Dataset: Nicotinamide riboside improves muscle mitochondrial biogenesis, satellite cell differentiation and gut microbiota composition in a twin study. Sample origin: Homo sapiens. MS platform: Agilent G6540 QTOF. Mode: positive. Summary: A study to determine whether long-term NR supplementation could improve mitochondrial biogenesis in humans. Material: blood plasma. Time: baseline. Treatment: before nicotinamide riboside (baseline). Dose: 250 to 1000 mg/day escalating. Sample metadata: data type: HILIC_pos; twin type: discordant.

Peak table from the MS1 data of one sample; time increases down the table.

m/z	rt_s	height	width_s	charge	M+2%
272.234	164	7.7e2	7	-	-
181.134	164	6.1e2	4	-	-
283.174	164	4.4e2	5	-	-
354.339	164	4.1e2	5	-	-
688.517	164	3.9e2	21	-	-
152.098	164	3.8e2	5	-	-
391.286	165	6.5e2	40	-	-
109.076	166	8.2e2	12	-	-
664.457	166	1.3e3	97	-	-
243.288	166	9.7e2	37	-	-
224.128	166	9.4e2	5	-	-
300.202	166	7.1e2	16	-	-
276.198	167	8.4e2	5	-	-
251.185	167	5.4e2	9	-	-
244.262	167	4.5e2	6	-	-
490.206	167	6.3e2	5	-	-
242.225	167	5.7e2	7	-	-
274.016	167	4.6e2	16	-	-
350.290	167	4.1e2	7	-	-
933.550	167	3.9e2	4	-	-
651.531	168	5.4e2	5	-	-
195.185	168	5.1e2	4	-	-
142.098	168	3.8e2	5	-	-
257.220	169	4.2e2	2	-	-
251.151	169	4.2e2	3	-	-
289.290	169	3.9e2	15	-	-
158.118	169	1.8e3	5	-	-
164.127	169	9.9e2	4	-	-
932.528	169	7.7e2	4	-	-
282.279	169	5.8e2	19	-	-
454.378	169	5.2e2	8	-	-
115.087	169	3.7e2	11	-	-
887.564	170	7.1e2	5	1	-
265.117	170	5.0e2	12	-	-
710.207	170	4.9e2	12	-	-
625.516	170	4.9e2	4	1	-
318.193	170	4.8e2	3	-	-
659.512	170	4.7e2	13	-	-
347.315	170	4.7e2	7	-	-
665.466	170	3.9e2	7	-	-
313.327	170	3.8e2	8	-	-
365.346	170	3.8e2	5	-	-
164.130	170	6.1e2	6	-	-
226.181	170	5.7e2	6	-	-
213.196	170	5.0e2	18	-	-
907.535	170	3.9e2	5	-	-
354.340	170	3.9e2	5	-	-
496.421	171	2.1e3	100	-	-
308.294	171	1.8e3	42	-	-
931.528	171	9.2e2	6	-	-
167.073	171	5.7e2	4	-	-
585.477	171	4.9e2	26	-	-
255.208	171	4.5e2	7	-	-
625.524	171	4.0e2	9	-	-
406.331	171	3.8e2	4	-	-
139.123	172	1.6e3	28	-	-
513.419	172	7.9e2	48	-	-
364.307	172	6.5e2	6	-	-
210.161	172	6.5e2	6	-	-
391.342	172	5.9e2	37	-	-
147.982	172	5.1e2	10	-	-
334.138	172	4.7e2	4	-	-
180.102	172	9.8e2	6	-	-
195.149	172	5.3e2	10	-	-
92.933	172	3.8e2	12	-	-
337.144	173	8.4e2	6	-	-
266.222	173	7.9e2	12	-	-
162.127	173	5.5e2	9	-	-
319.285	173	4.4e2	5	-	-
203.062	173	4.3e2	8	-	-
80.947	174	5.2e2	12	-	-
181.169	174	4.8e2	9	-	-
406.203	174	3.9e2	5	-	-
316.322	175	7.5e2	10	-	-
229.199	175	7.3e2	8	-	-
262.254	175	6.5e2	34	-	-
256.174	175	4.5e2	12	-	-
257.225	175	5.6e2	6	-	-
59.060	175	5.4e2	7	-	-
158.067	175	4.9e2	24	-	-
251.155	175	4.8e2	8	-	-
625.517	175	3.9e2	6	-	-
199.129	176	1.0e3	13	-	-
181.133	176	6.1e2	12	-	-
283.175	176	4.7e2	8	-	-
208.169	176	4.1e2	7	-	-
153.138	176	4.1e2	4	-	-
145.133	177	7.4e2	5	-	-
881.516	177	7.3e2	5	1	-
565.566	177	6.7e2	30	-	-
312.156	177	6.5e2	6	-	-
166.087	177	4.9e2	6	-	-
309.299	177	4.5e2	15	-	-
156.113	177	4.1e2	27	-	-
111.091	177	7.1e2	10	-	-
172.098	177	5.4e2	18	-	-
250.178	177	5.0e2	7	-	-
131.162	177	4.6e2	24	-	-
176.141	177	4.6e2	20	-	-
133.076	177	4.3e2	6	-	-
599.504	178	1.1e3	5	-	-
365.347	178	4.8e2	4	-	-
257.223	178	4.6e2	17	-	-
672.524	178	4.4e2	9	-	-
707.491	178	7.1e2	80	-	-
242.222	178	6.5e2	10	-	-
408.330	178	5.6e2	7	-	-
629.549	178	5.2e2	6	-	-
170.128	178	4.5e2	12	-	-
466.371	178	4.3e2	8	-	-
222.114	178	3.9e2	10	-	-
319.285	178	3.8e2	5	-	-
142.097	179	5.8e2	5	-	-
125.070	179	4.1e2	4	-	-
382.378	180	7.9e2	30	-	-
428.384	180	6.2e2	29	-	-
679.512	180	5.0e2	8	-	-
358.093	180	6.6e2	16	-	-
119.089	180	4.1e2	7	-	-
351.329	181	6.5e2	51	-	-
440.382	181	5.8e2	14	-	-
527.435	181	1.1e3	35	1	-
322.287	181	7.3e2	10	-	-
325.201	181	5.8e2	5	-	-
227.174	182	1.3e3	27	-	-
139.050	182	5.3e2	19	-	-
364.308	182	4.8e2	11	-	-
498.398	182	4.6e2	5	-	-
484.415	182	4.3e2	5	-	-
171.149	183	7.6e2	10	-	-
282.281	183	6.8e2	9	-	-
197.128	183	6.5e2	10	-	-
266.219	183	6.1e2	5	-	-
454.372	183	5.1e2	17	-	-
746.563	183	4.3e2	14	-	-
126.111	183	3.9e2	5	-	-
199.182	183	4.4e2	3	-	-
231.170	184	9.8e2	5	-	-
239.149	184	8.9e2	79	-	-
372.274	184	5.9e2	12	-	-
193.141	184	5.3e2	7	-	-
187.058	184	4.7e2	5	-	-
688.519	184	4.1e2	18	-	-
377.326	185	1.2e3	32	-	-
195.147	185	6.3e2	9	-	-
601.520	185	5.1e2	9	-	-
153.138	185	5.0e2	5	-	-
601.466	185	3.8e2	6	-	-
603.534	185	8.8e2	6	1	-
337.143	185	7.9e2	12	-	-
145.985	185	7.3e2	16	-	-
885.547	185	3.9e2	9	-	-
484.385	186	5.1e2	7	-	-
300.202	186	4.8e2	9	-	-
312.164	186	3.9e2	5	-	-
128.107	186	3.8e2	7	-	-
114.055	186	9.4e2	8	-	-
158.964	186	6.6e2	22	-	-
174.125	186	6.6e2	2	-	-
422.352	186	4.3e2	19	-	-
251.156	186	3.8e2	4	-	-
283.177	187	5.4e2	7	-	-
223.218	187	4.7e2	7	-	-
86.908	188	1.3e3	6	-	-
272.232	188	6.6e2	28	-	-
349.298	188	4.7e2	5	-	-
710.203	188	4.1e2	9	-	-
381.343	188	6.3e2	9	-	-
386.125	188	4.7e2	9	-	-
224.134	188	4.5e2	5	-	-
162.129	188	3.7e2	5	-	-
615.488	189	7.0e2	15	-	-
125.937	189	5.6e2	4	-	-
382.382	189	5.1e2	10	-	-
111.055	189	4.1e2	11	-	-
234.222	190	5.4e2	24	-	-
243.134	190	5.3e2	10	-	-
319.283	190	5.3e2	7	-	-
212.146	191	9.9e2	10	-	-
226.180	191	5.5e2	4	-	-
428.382	191	4.6e2	5	-	-
265.116	191	3.8e2	12	-	-
364.342	191	1.8e3	107	1	-
378.328	191	6.4e2	23	-	-
266.223	191	5.8e2	10	-	-
119.089	191	5.5e2	6	-	-
243.132	191	5.3e2	6	-	-
472.372	191	4.1e2	5	-	-
336.312	192	9.9e2	9	-	-
142.097	192	5.9e2	8	-	-
391.284	192	5.4e2	7	-	-
396.356	192	4.9e2	14	-	-
167.153	192	4.2e2	6	-	-
557.445	192	6.0e2	13	-	-
577.518	192	5.2e2	5	-	-
347.313	192	4.2e2	18	-	-
206.189	192	3.8e2	6	-	-
628.501	193	7.4e2	6	-	-
60.080	193	5.7e2	6	-	-
309.296	193	4.8e2	4	-	-
